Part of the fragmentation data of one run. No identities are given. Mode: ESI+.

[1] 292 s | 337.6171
#Ion m/z, intensity
40.025, 176
56.967, 176
70.068, 353
72.083, 176
82.035, 176
89.893, 176
101.066, 176
116.071, 176
118.075, 176
122.078, 529
123.081, 176
124.095, 176
126.030, 176
136.019, 176
149.132, 176
152.008, 176
154.021, 705
170.075, 705
171.073, 999
172.040, 176
180.189, 176
188.078, 353
189.082, 353
198.846, 176
198.989, 176
213.124, 353
215.208, 176
219.274, 176
220.040, 176
241.091, 176
251.088, 353
262.973, 176
269.095, 705
278.096, 176
279.060, 176
310.169, 176

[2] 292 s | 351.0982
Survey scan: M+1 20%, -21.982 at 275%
#Ion m/z, intensity
58.083, 108
70.067, 216
114.099, 108
124.045, 108
138.045, 108
148.852, 108
149.043, 108
153.987, 108
156.925, 108
166.090, 108
222.046, 108
231.061, 108
236.024, 324
241.956, 92
243.971, 92
244.208, 92
245.070, 108
249.874, 108
250.163, 92
250.886, 92
251.799, 92
251.980, 92
254.041, 108
254.229, 92
254.920, 92
258.129, 92
258.984, 92
259.325, 92
263.871, 108
269.097, 216
271.864, 92
272.084, 92
274.712, 92
291.073, 999
293.080, 108
325.732, 108

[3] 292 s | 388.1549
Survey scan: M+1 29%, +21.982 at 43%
#Ion m/z, intensity
57.072, 47
70.069, 47
71.089, 95
72.083, 95
72.924, 47
89.062, 47
101.060, 95
109.951, 47
111.048, 95
116.076, 47
122.144, 47
129.058, 999
130.048, 47
133.090, 47
139.047, 47
147.083, 47
149.955, 47
155.119, 47
158.015, 47
189.165, 47
195.102, 47
203.978, 47
224.059, 47
229.051, 47
236.035, 47
257.126, 47
258.170, 47
267.068, 47
271.109, 47
272.093, 47
273.091, 237
291.080, 47
303.312, 47
306.022, 47
333.201, 47
352.088, 47

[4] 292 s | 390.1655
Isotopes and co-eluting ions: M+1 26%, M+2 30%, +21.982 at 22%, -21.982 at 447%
#Ion m/z, intensity
71.070, 50
97.932, 50
116.073, 50
129.050, 50
138.061, 50
154.203, 50
160.041, 200
178.038, 50
212.124, 50
215.049, 50
217.017, 50
224.969, 50
257.956, 50
260.036, 43
260.878, 43
265.035, 43
266.919, 50
269.077, 43
271.109, 100
273.091, 100
273.926, 43
275.099, 999
287.096, 43
289.098, 43
291.104, 43
292.811, 43
292.939, 43
293.109, 43
295.687, 43
296.069, 43
297.990, 43
313.313, 50
319.711, 50
333.055, 50
354.863, 50
357.380, 50

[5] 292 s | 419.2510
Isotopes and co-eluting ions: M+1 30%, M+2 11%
#Ion m/z, intensity
56.050, 200
71.090, 200
72.083, 999
84.086, 200
116.074, 200
129.106, 599
130.095, 200
146.064, 200
147.112, 999
149.029, 200
174.070, 200
176.083, 200
180.983, 200
188.017, 200
197.252, 200
202.869, 200
246.195, 400
253.181, 200
272.015, 200
288.214, 400
296.831, 200
303.074, 599
304.091, 799
306.138, 200
310.788, 200
320.023, 200
322.138, 200
335.668, 400
347.070, 200
357.653, 200
358.068, 200
359.074, 200
359.991, 200
378.029, 200
378.378, 200
401.099, 200

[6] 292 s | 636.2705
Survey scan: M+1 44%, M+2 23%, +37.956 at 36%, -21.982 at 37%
#Ion m/z, intensity
60.976, 111
72.084, 221
97.880, 111
160.034, 111
189.889, 111
233.110, 111
239.042, 111
254.962, 111
291.070, 111
351.319, 111
359.087, 111
363.136, 111
367.795, 111
390.044, 111
395.372, 111
397.179, 111
406.127, 701
424.140, 111
445.766, 111
446.915, 111
461.172, 111
465.965, 95
466.244, 95
468.784, 95
470.325, 95
471.179, 95
472.886, 95
474.749, 95
474.988, 95
486.838, 111
505.349, 111
521.006, 111
521.201, 999
541.970, 221
542.785, 111
625.261, 111

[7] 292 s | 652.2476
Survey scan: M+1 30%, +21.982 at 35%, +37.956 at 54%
#Ion m/z, intensity
85.944, 116
138.059, 116
251.037, 116
258.880, 116
258.986, 116
293.020, 116
308.920, 116
352.674, 116
367.943, 116
386.928, 116
387.343, 116
397.936, 116
406.144, 116
416.439, 116
422.102, 999
436.178, 116
440.105, 116
446.532, 116
465.325, 116
480.144, 100
487.405, 100
490.202, 100
491.086, 100
491.949, 100
492.114, 100
492.229, 100
493.090, 116
521.160, 116
537.188, 116
564.163, 116
576.176, 116
591.597, 116
592.117, 116
601.248, 116
636.415, 232
642.755, 116

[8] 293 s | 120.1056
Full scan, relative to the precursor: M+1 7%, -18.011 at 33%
#Ion m/z, intensity
42.034, 21
43.018, 196
44.051, 31
45.059, 21
58.066, 952
58.901, 21
59.075, 475
60.084, 149
61.031, 62
72.088, 21
74.100, 31
77.041, 75
91.057, 21
102.096, 999
103.059, 31
120.106, 42

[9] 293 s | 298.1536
#Ion m/z, intensity
56.945, 200
58.071, 400
59.075, 200
60.082, 200
74.098, 400
84.082, 200
91.058, 200
98.982, 400
100.902, 200
102.093, 799
103.055, 200
109.068, 200
116.077, 200
129.171, 200
145.897, 200
151.984, 200
156.035, 999
166.103, 200
194.098, 200
196.948, 200
198.020, 171
198.765, 171
198.987, 400
200.980, 400
201.221, 171
201.788, 171
201.933, 171
202.239, 171
203.149, 171
208.986, 171
211.126, 200
238.030, 200
239.126, 200
256.975, 400
269.076, 200
282.056, 200

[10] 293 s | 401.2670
#Ion m/z, intensity
70.069, 428
72.083, 214
86.100, 428
98.975, 107
114.059, 107
115.093, 107
116.073, 535
126.140, 107
155.091, 214
156.118, 214
158.098, 107
174.012, 107
175.124, 428
176.050, 107
187.920, 107
212.009, 107
213.968, 107
220.028, 107
225.948, 107
227.083, 107
228.169, 107
230.999, 107
238.047, 107
253.222, 107
254.025, 214
256.045, 107
256.979, 107
258.152, 107
270.076, 107
271.185, 321
281.075, 107
282.191, 107
286.123, 107
298.752, 107
304.117, 107
401.270, 999

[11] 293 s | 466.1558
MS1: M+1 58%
#Ion m/z, intensity
116.071, 117
147.081, 117
148.092, 117
198.915, 117
229.236, 117
266.808, 117
269.093, 117
271.155, 117
275.094, 117
285.126, 117
291.075, 999
304.669, 100
307.080, 100
308.305, 100
309.091, 117
315.321, 117
321.072, 234
332.068, 100
335.107, 351
338.393, 100
338.721, 100
338.895, 100
339.171, 100
339.878, 100
341.102, 100
342.316, 100
342.945, 100
344.031, 117
345.043, 100
347.070, 100
348.123, 117
351.079, 468
401.267, 117
406.133, 351
406.796, 117
466.153, 117

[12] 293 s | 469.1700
#Ion m/z, intensity
40.019, 200
73.894, 171
74.935, 200
104.112, 400
116.073, 200
138.056, 400
204.098, 200
227.058, 200
230.963, 200
285.905, 400
288.064, 200
291.082, 400
297.064, 200
310.072, 400
312.925, 200
318.792, 200
330.917, 200
340.921, 999
353.966, 400
354.101, 200
362.095, 171
363.082, 171
363.216, 171
363.851, 171
368.072, 200
390.299, 200
397.025, 200
398.844, 200
405.841, 200
406.158, 200
408.186, 400
409.140, 200
422.105, 200
427.983, 400
445.170, 200
456.088, 200

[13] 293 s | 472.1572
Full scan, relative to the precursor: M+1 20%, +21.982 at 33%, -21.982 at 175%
#Ion m/z, intensity
70.068, 81
79.007, 81
97.124, 81
120.026, 81
139.059, 81
146.913, 81
160.037, 81
165.838, 81
195.085, 81
199.221, 81
206.975, 81
207.236, 81
213.114, 81
214.233, 81
226.144, 81
230.064, 81
261.068, 81
269.093, 81
269.997, 81
276.923, 81
291.084, 81
297.034, 81
304.210, 69
313.066, 81
327.062, 81
336.268, 81
339.032, 81
341.087, 81
346.350, 81
357.085, 999
362.777, 81
412.148, 162
422.093, 81
437.297, 81
444.725, 81
469.165, 81

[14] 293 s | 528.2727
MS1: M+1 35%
#Ion m/z, intensity
116.041, 250
160.041, 250
179.053, 250
213.128, 500
217.123, 250
235.882, 250
283.245, 250
301.093, 250
306.157, 250
310.258, 250
312.202, 250
313.208, 250
323.198, 250
353.067, 250
355.014, 214
355.265, 214
355.421, 214
356.275, 214
357.095, 250
358.661, 214
362.914, 214
368.258, 250
372.203, 250
406.127, 250
410.142, 250
411.090, 250
413.013, 250
413.253, 250
421.845, 250
426.220, 500
442.390, 250
446.125, 250
454.256, 250
492.597, 250
501.253, 999
509.680, 250

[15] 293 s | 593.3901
#Ion m/z, intensity
70.067, 666
78.037, 333
160.042, 666
169.106, 333
179.912, 333
183.152, 333
211.063, 333
213.126, 999
268.180, 333
287.115, 333
301.115, 333
304.223, 333
323.206, 333
363.072, 333
372.334, 333
381.268, 999
388.101, 333
388.245, 333
434.269, 333
442.322, 285
448.125, 666
462.244, 333
478.160, 333
480.277, 333
495.211, 333
495.762, 333
501.244, 333
525.719, 333
528.216, 333
531.059, 333
543.388, 333
549.357, 333
551.529, 333
558.060, 333
561.309, 333
575.343, 333

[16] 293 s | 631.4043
#Ion m/z, intensity
84.052, 500
87.103, 500
116.079, 500
121.978, 500
138.056, 500
148.123, 500
179.782, 500
213.134, 500
226.051, 500
260.726, 500
264.095, 500
275.202, 500
308.098, 500
361.977, 500
367.668, 500
381.240, 500
397.263, 428
405.134, 428
405.779, 428
448.095, 500
456.100, 500
460.849, 428
466.751, 428
470.334, 428
470.450, 428
484.725, 500
489.101, 500
512.333, 500
516.125, 999
569.375, 500
571.100, 500
593.156, 500
593.266, 500
593.369, 500
601.120, 500
627.152, 500

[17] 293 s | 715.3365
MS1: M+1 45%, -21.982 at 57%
#Ion m/z, intensity
82.064, 53
150.132, 53
160.033, 106
228.288, 53
274.070, 53
286.832, 53
294.827, 53
323.249, 53
359.212, 53
360.770, 53
371.028, 53
375.987, 53
405.083, 53
406.266, 53
409.723, 53
418.371, 53
418.696, 53
422.116, 106
478.836, 53
516.115, 106
522.007, 53
533.880, 45
534.166, 53
536.071, 45
540.172, 53
544.820, 53
600.004, 53
609.335, 53
631.199, 53
631.383, 106
643.168, 53
654.132, 53
655.174, 53
658.156, 53
663.138, 53
715.336, 999

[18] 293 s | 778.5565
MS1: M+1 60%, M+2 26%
#Ion m/z, intensity
58.023, 47
64.958, 47
70.068, 188
116.074, 999
160.039, 47
193.981, 47
205.756, 47
220.798, 47
228.018, 47
254.191, 47
287.716, 47
298.203, 47
303.836, 47
409.132, 47
430.138, 47
442.744, 47
447.016, 47
453.161, 47
453.373, 47
464.128, 47
468.796, 47
492.332, 47
508.082, 47
537.168, 47
551.354, 94
575.913, 47
576.260, 47
595.479, 47
602.527, 47
603.113, 47
607.408, 94
632.619, 47
651.564, 47
663.167, 94
663.489, 264
715.324, 94

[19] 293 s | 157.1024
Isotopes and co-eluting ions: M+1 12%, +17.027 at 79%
#Ion m/z, intensity
42.037, 78
70.068, 999
98.980, 27
116.074, 39
157.103, 27

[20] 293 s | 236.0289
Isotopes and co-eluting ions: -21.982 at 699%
#Ion m/z, intensity
42.058, 108
44.051, 108
47.038, 108
53.970, 108
56.967, 108
59.057, 108
68.056, 108
70.069, 999
72.962, 108
81.034, 108
82.978, 108
84.954, 108
86.097, 108
93.025, 108
104.035, 108
105.998, 324
112.028, 108
117.849, 108
122.095, 108
124.120, 108
131.049, 108
136.010, 623
148.118, 108
152.008, 324
154.018, 324
159.167, 93
159.987, 93
161.022, 93
162.194, 93
165.072, 93
166.012, 93
167.162, 93
171.213, 93
172.036, 108
172.141, 93
217.962, 108

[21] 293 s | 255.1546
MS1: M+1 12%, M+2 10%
#Ion m/z, intensity
55.054, 26
56.966, 132
58.016, 23
63.032, 23
63.996, 23
70.067, 513
72.082, 105
72.963, 53
83.069, 26
93.047, 53
95.063, 26
98.977, 999
105.996, 26
109.079, 26
110.073, 579
111.059, 26
123.064, 53
136.013, 153
152.007, 132
154.021, 163
154.940, 26
156.083, 105
159.875, 26
164.116, 53
168.035, 214
168.927, 26
172.038, 53
193.054, 26
196.034, 26
196.970, 53
204.938, 26
209.142, 26
214.042, 252
224.240, 26
232.015, 26
237.077, 26

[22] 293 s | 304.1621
#Ion m/z, intensity
70.067, 399
84.046, 30
116.074, 999
130.053, 135

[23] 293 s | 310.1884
#Ion m/z, intensity
70.067, 999
81.049, 38
98.062, 119
116.073, 481
122.074, 313
123.076, 133
126.058, 134
130.051, 63
136.008, 48
140.058, 29
141.061, 29
154.021, 129
170.067, 430
171.069, 531
172.034, 29
180.072, 29
188.080, 148
189.082, 363
195.124, 29
213.130, 664
223.094, 29
251.081, 38
269.090, 226

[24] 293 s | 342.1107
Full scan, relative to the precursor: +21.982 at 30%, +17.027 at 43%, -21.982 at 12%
#Ion m/z, intensity
60.078, 87
70.065, 218
77.042, 44
97.993, 175
116.074, 131
122.076, 87
123.076, 87
124.011, 270
140.060, 44
141.066, 44
142.095, 131
152.078, 44
154.021, 131
166.027, 44
168.090, 44
169.064, 44
170.071, 87
171.073, 131
181.037, 87
183.049, 999
184.047, 44
188.086, 175
189.082, 87
213.136, 227
214.960, 44
215.969, 44
223.063, 44
227.054, 44
229.147, 44
237.172, 131
239.078, 87
240.990, 44
248.064, 44
252.096, 44
283.178, 131
298.123, 87

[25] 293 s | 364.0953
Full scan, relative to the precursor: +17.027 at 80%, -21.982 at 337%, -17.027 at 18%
#Ion m/z, intensity
45.937, 500
97.991, 999
103.139, 500
116.077, 999
124.009, 999
130.936, 999
136.072, 500
137.138, 999
152.059, 500
172.953, 500
174.931, 500
175.998, 500
183.049, 999
191.869, 999
220.176, 999
226.108, 500
231.146, 500
235.047, 999
237.120, 428
237.766, 428
238.123, 428
239.078, 428
240.986, 428
243.001, 428
249.017, 500
258.247, 500
261.064, 999
272.891, 500
279.076, 500
302.079, 500
303.062, 500
304.054, 500
305.054, 500
305.376, 500
320.108, 500
342.251, 999

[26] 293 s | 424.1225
#Ion m/z, intensity
52.933, 333
57.902, 666
59.063, 666
107.907, 333
116.077, 666
150.158, 333
203.073, 333
223.870, 333
246.014, 333
250.957, 333
274.014, 285
274.801, 285
275.808, 285
275.978, 285
279.144, 285
279.247, 285
280.209, 333
289.810, 285
290.133, 285
292.700, 285
293.085, 285
295.061, 333
309.081, 999
310.206, 285
311.095, 333
325.004, 333
327.065, 333
334.295, 333
335.154, 333
338.664, 333
346.091, 333
355.210, 333
364.079, 333
383.095, 333
403.986, 333
406.068, 333

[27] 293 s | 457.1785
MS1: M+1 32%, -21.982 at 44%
#Ion m/z, intensity
60.949, 152
70.069, 304
110.070, 152
116.076, 152
117.076, 152
138.094, 152
160.014, 152
183.047, 608
227.041, 608
269.141, 152
274.952, 152
277.051, 152
281.099, 304
292.051, 152
298.123, 456
299.119, 152
312.271, 130
313.151, 130
313.875, 130
315.828, 130
316.125, 304
317.028, 130
321.696, 130
321.971, 130
322.095, 130
323.254, 130
323.380, 130
327.126, 152
342.115, 999
369.951, 152
375.080, 152
397.045, 152
424.140, 152
430.980, 152
439.065, 152
457.173, 999

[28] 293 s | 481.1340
#Ion m/z, intensity
70.067, 115
116.074, 999

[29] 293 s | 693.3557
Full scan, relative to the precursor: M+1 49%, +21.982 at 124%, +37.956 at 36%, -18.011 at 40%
#Ion m/z, intensity
70.064, 201
75.052, 201
116.071, 803
131.919, 201
256.934, 201
402.127, 201
431.444, 201
438.199, 201
463.169, 201
475.263, 401
485.248, 201
488.131, 172
488.843, 172
489.729, 201
490.223, 172
493.540, 172
494.833, 172
495.809, 172
496.394, 172
497.967, 172
503.247, 401
504.502, 172
508.085, 201
518.103, 172
518.926, 172
522.302, 172
524.971, 172
549.245, 201
575.148, 201
578.033, 201
604.312, 201
633.160, 201
657.205, 201
669.853, 201
675.321, 201
693.353, 999

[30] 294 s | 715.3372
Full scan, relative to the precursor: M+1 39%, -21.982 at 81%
#Ion m/z, intensity
45.991, 43
89.982, 43
108.135, 43
160.037, 43
267.884, 43
269.146, 43
309.276, 43
313.773, 43
315.076, 43
335.751, 43
358.031, 43
438.152, 43
470.554, 43
472.672, 37
475.162, 37
477.202, 43
485.248, 43
505.292, 43
547.474, 37
551.150, 85
555.587, 43
576.632, 43
587.461, 43
593.132, 43
598.384, 43
600.118, 43
611.682, 43
635.752, 43
639.602, 43
653.057, 43
655.218, 43
660.809, 43
693.372, 128
694.219, 43
703.567, 43
715.343, 999

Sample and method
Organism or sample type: Homo sapiens
Mass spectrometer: ABI Sciex 6600 TripleTOF
Study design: Untargeted metabolomics of MCF-7 breast cancer cells comparing control cells with YEATS4 knockdown cells. The study tests how this histone crotonylation reader affects fatty acid metabolism. Pooled QC samples were also run.
Sample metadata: material: breast cancer cells; genotype: YEATS9 knockdown; strain: MCF-7; sample source: MCF-7 cell
Study: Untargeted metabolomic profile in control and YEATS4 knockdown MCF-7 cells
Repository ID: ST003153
